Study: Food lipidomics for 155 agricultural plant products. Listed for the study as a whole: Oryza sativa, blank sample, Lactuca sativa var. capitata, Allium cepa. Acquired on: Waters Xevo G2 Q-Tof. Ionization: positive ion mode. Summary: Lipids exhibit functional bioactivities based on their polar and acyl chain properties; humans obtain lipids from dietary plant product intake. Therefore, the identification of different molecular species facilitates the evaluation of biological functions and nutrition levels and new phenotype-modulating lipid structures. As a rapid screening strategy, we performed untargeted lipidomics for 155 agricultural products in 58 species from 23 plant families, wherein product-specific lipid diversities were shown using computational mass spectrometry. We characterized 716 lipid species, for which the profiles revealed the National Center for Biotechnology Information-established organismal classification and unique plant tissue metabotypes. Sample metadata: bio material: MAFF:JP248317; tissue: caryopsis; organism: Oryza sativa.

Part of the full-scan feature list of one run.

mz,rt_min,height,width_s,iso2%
219.1405,14.23,6.3e2,2,-
185.0832,14.24,6.8e2,3,-
243.1254,14.24,6.2e2,4,-
228.1935,14.24,1.9e3,2,-
274.1665,14.24,7.7e2,4,-
119.0923,14.25,1.2e3,5,-
253.1454,14.25,1.0e3,2,-
111.0809,14.25,1.0e3,2,-
123.0816,14.27,1.2e3,13,-
213.1184,14.27,1.2e3,3,-
271.1544,14.27,7.2e2,4,-
225.1490,14.27,7.1e2,5,-
183.1053,14.27,1.7e3,2,-
209.1211,14.27,9.5e2,5,-
130.1575,14.27,7.9e2,4,-
227.2024,14.27,6.4e2,12,-
213.1472,14.27,6.0e2,2,-
229.1085,14.28,1.2e3,1,-
283.1487,14.28,6.2e2,2,-
229.1477,14.29,1.2e3,2,-
171.1521,14.29,1.0e3,2,-
181.1236,14.29,9.3e2,9,-
225.1131,14.29,8.5e2,5,-
237.1148,14.29,7.6e2,2,-
243.1208,14.29,6.9e2,3,-
274.1628,14.29,6.5e2,2,-
171.1493,14.30,1.3e3,2,-
237.1478,14.30,8.6e2,7,-
197.1188,14.30,7.7e2,3,-
255.1177,14.30,6.5e2,3,-
239.1285,14.30,1.0e3,3,-
127.0789,14.30,6.9e2,5,-
283.1535,14.30,6.6e2,1,-
171.1034,14.30,9.2e2,2,-
304.1755,14.30,8.2e2,2,-
391.2848,14.30,6.3e2,5,-
197.1546,14.30,6.2e2,6,-
228.1976,14.31,1.4e3,4,-
269.1422,14.31,1.3e3,4,-
190.9584,14.31,1.3e3,3,-
115.0824,14.31,6.6e2,2,-
139.0744,14.31,6.3e2,4,-
195.1003,14.32,9.6e2,2,-
241.1033,14.32,8.6e2,3,-
165.0907,14.32,6.1e2,5,-
201.1132,14.32,9.4e2,7,-
318.1917,14.32,7.6e2,8,-
229.1482,14.33,9.1e2,2,-
258.1245,14.33,7.9e2,2,-
187.0966,14.33,6.5e2,3,-
234.1322,14.33,8.2e2,3,-
283.1509,14.33,6.8e2,2,-
141.0931,14.33,1.3e3,3,-
119.0906,14.33,1.0e3,9,-
229.1095,14.33,1.0e3,2,-
244.1527,14.33,9.8e2,6,-
171.1023,14.34,1.1e3,4,-
130.1584,14.34,8.2e2,2,-
141.0904,14.34,7.6e2,5,-
243.1201,14.34,6.2e2,3,-
304.1757,14.34,6.0e2,2,-
213.1487,14.34,6.8e2,2,-
199.0976,14.34,6.6e2,6,-
185.1157,14.35,1.2e3,3,-
156.1122,14.35,8.3e2,1,-
127.0750,14.35,7.1e2,5,-
309.1753,14.35,6.8e2,1,-
269.1762,14.35,6.7e2,3,-
187.1257,14.35,6.3e2,4,-
245.1423,14.36,6.9e2,3,-
115.0792,14.36,1.2e3,2,-
262.1661,14.36,7.7e2,4,-
211.1378,14.37,1.6e3,2,-
279.1532,14.37,1.2e3,2,-
151.0986,14.37,6.9e2,2,-
253.1819,14.37,6.0e2,2,-
237.1476,14.37,6.0e2,5,-
239.1288,14.37,1.3e3,3,-
129.1033,14.37,9.0e2,13,-
229.1468,14.38,1.6e3,2,-
251.1866,14.38,7.8e2,3,-
195.1032,14.38,6.4e2,5,-
213.1475,14.39,9.7e2,1,-
153.0913,14.39,8.3e2,12,-
241.1500,14.39,7.6e2,2,-
190.9596,14.40,1.2e3,2,-
225.1141,14.40,1.2e3,3,-
255.1236,14.40,7.0e2,5,-
267.1198,14.40,9.1e2,1,-
171.1059,14.40,6.5e2,2,-
229.1431,14.40,1.2e3,7,-
190.9574,14.40,1.1e3,3,-
243.1248,14.40,8.5e2,7,-
267.1602,14.40,7.4e2,3,-
271.1554,14.40,6.2e2,3,-
269.2438,14.41,1.0e3,2,-
239.1284,14.41,8.0e2,2,-
197.1181,14.41,1.0e3,6,-
111.0824,14.41,8.1e2,1,-
151.0985,14.41,7.2e2,3,-
304.1799,14.41,6.9e2,3,-
115.0755,14.42,1.1e3,3,-
325.1968,14.42,6.0e2,2,-
279.1573,14.42,1.2e3,2,-
227.2043,14.42,6.6e2,2,-
258.1342,14.42,6.3e2,2,-
181.0844,14.42,6.2e2,4,-
269.1732,14.43,6.7e2,4,-
251.1587,14.43,5.9e2,4,-
253.1776,14.43,1.2e3,3,-
215.1273,14.44,7.5e2,4,-
251.1887,14.44,7.5e2,2,-
153.0959,14.44,6.4e2,2,-
213.1158,14.45,1.4e3,2,-
253.1419,14.45,1.1e3,7,-
199.0989,14.46,7.8e2,7,-
171.1066,14.46,7.7e2,2,-
269.1441,14.46,6.8e2,3,-
249.1480,14.46,7.3e2,1,-
258.1244,14.47,9.2e2,3,-
228.2048,14.47,7.9e2,3,-
228.1951,14.48,1.0e3,1,-
283.1876,14.48,6.1e2,2,-
139.0529,14.49,7.1e2,6,-
